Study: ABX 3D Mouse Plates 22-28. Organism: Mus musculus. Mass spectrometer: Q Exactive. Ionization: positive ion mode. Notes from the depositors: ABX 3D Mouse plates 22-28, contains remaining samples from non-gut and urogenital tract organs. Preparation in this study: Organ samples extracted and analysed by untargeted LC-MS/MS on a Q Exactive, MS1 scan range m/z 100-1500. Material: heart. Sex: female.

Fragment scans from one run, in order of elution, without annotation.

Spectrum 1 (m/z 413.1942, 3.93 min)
413.194 100
104.107 3
241.835 2
184.074 2
407.208 2
397.845 2
161.082 2
86.066 1

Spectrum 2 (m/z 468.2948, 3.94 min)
408.272 100
157.870 11
107.049 10
53.977 7

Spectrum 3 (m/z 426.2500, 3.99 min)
280.100 100
102.891 8
209.204 8

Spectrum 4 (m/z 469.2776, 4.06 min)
469.278 100
230.895 4
148.855 4
64.049 3
57.034 3

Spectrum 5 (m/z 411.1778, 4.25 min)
411.178 100
184.074 3
81.070 3
367.187 3
319.831 2
319.230 2
170.135 2
101.060 2
58.023 1

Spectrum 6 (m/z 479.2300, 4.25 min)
351.142 100
279.121 41
309.360 23
366.048 19

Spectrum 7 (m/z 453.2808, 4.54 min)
453.284 100
184.074 9
86.097 2
302.735 2
279.958 2
79.075 2

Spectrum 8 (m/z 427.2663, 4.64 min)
427.267 100
368.280 1
276.231 1
171.117 1
328.090 1
269.134 1
175.981 1
111.121 1
58.982 1

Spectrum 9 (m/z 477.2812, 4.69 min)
477.287 100
184.073 7
98.984 4
67.055 4
276.908 3

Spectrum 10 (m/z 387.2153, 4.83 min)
387.220 100
79.054 16
201.091 13
81.070 12
107.050 11
115.039 11
93.070 11
111.044 11
99.081 11
107.085 10
369.207 10
315.962 9
377.167 8
55.055 7

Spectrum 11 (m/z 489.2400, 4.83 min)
489.246 100
184.073 11
155.010 11
149.133 7
57.034 6
98.984 6
243.208 6
95.086 6
286.081 6

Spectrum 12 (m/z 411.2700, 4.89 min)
411.272 100
184.073 15
95.086 9
147.116 8
351.932 8
105.070 8
67.055 7
308.350 7
79.924 6

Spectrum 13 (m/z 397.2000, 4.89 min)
397.198 100
184.074 5
137.965 4
247.093 4
379.192 4
82.964 4
178.866 4
52.981 3

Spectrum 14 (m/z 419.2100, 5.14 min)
291.121 100
283.122 36
184.074 25
288.209 25
119.049 23
91.909 22
109.902 21
53.924 18

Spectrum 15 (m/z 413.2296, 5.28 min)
413.231 100
85.029 5
184.073 4
369.202 3
135.043 2
143.049 2
68.916 2

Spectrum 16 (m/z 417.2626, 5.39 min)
417.269 100
81.070 17
131.086 16
117.070 13
184.073 12
171.118 9
67.055 9
91.054 8
145.102 8
119.086 8
231.289 8
95.086 8
266.082 8
79.054 7

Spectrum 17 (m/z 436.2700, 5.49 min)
436.273 100
184.073 43
421.713 5
221.763 5
194.945 5
198.093 5
147.080 5
93.924 4
55.972 4

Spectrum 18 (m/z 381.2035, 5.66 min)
363.216 100
184.074 99
81.070 65
263.126 62
210.772 59
231.882 55
73.087 54
55.027 41
61.076 38

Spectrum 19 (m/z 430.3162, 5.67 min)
184.073 100
293.211 97
367.247 28
206.149 22
289.129 19
149.924 18
398.970 18
224.019 18
260.065 18
95.059 18
119.019 17
175.919 17
69.070 16
162.140 16

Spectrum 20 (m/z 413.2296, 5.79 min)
413.230 100
184.073 15
81.070 3
269.110 3
87.967 2

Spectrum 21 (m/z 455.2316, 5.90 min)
335.189 100
317.179 58
282.279 43
283.283 18
353.200 17
155.010 16
393.242 14
336.192 12
184.074 6
318.182 6
394.244 5
98.984 4
409.227 4
95.086 4

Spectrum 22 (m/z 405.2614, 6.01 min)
405.266 100
184.074 37
365.141 21
245.048 17
364.143 7
267.067 5
347.134 4
164.205 4
86.096 4
298.824 4
175.826 3

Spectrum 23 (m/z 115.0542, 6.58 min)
74.938 100
92.948 34
115.054 17
72.937 15
57.935 9
73.938 5
90.948 5
73.930 5
71.030 4
110.959 3

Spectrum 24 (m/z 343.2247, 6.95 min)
343.225 100
81.070 12
184.074 9
83.086 8
79.055 8
95.085 8
71.086 6
85.101 6
143.085 6
131.085 6
60.920 5
69.070 5

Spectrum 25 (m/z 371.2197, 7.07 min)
371.219 100
184.074 10
86.097 6
135.117 6
173.937 6
151.933 5
57.070 5
59.992 4

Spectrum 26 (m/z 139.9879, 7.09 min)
116.972 100
57.935 18
98.961 10
74.097 5
139.988 5

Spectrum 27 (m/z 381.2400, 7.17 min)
381.241 100
145.043 11
184.073 10
129.048 8
95.086 8
109.101 6
67.055 6
69.070 5
354.759 5
113.014 4
81.070 4
93.070 4
83.086 4

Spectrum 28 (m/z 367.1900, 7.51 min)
303.146 100
174.990 63
321.158 58
189.005 55
173.011 49
158.995 48
177.006 35
116.972 29
170.995 24
285.137 23
116.984 19
187.026 17
181.052 16
145.016 15

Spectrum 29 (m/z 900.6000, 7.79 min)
184.073 100
86.096 15
185.077 11
125.000 6
104.107 3

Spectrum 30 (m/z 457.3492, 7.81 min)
457.350 100
115.964 10
184.074 9
86.097 3
432.229 3
242.281 2

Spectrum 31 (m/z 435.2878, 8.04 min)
169.026 100
113.000 52
184.073 19
86.097 11
111.065 4
152.993 4
109.078 4
74.994 4

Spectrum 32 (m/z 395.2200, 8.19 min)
331.178 100
174.990 70
189.006 70
173.011 63
313.167 58
158.995 48
116.972 43
177.006 38
349.189 36
145.016 29
185.010 27
187.027 27
116.985 25
203.022 24

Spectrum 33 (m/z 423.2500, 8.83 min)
359.211 100
189.006 81
173.011 62
341.201 58
174.990 57
177.006 36
158.996 36
203.021 31
377.219 27
145.016 26
116.972 17
185.011 16
116.985 16
187.027 16

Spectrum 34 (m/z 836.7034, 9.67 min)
264.268 100
292.299 25
252.269 17
265.273 6
69.070 5
109.101 5
555.361 5
282.279 5
83.086 4
727.903 4
696.137 4
67.055 3
58.958 3
81.070 3

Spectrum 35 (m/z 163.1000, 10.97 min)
163.098 100
122.071 18
105.034 6
88.935 3

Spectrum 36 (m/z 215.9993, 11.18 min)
87.977 100
173.989 34
55.975 5

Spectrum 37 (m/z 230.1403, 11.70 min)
230.142 100
148.087 29
211.126 21
189.114 7
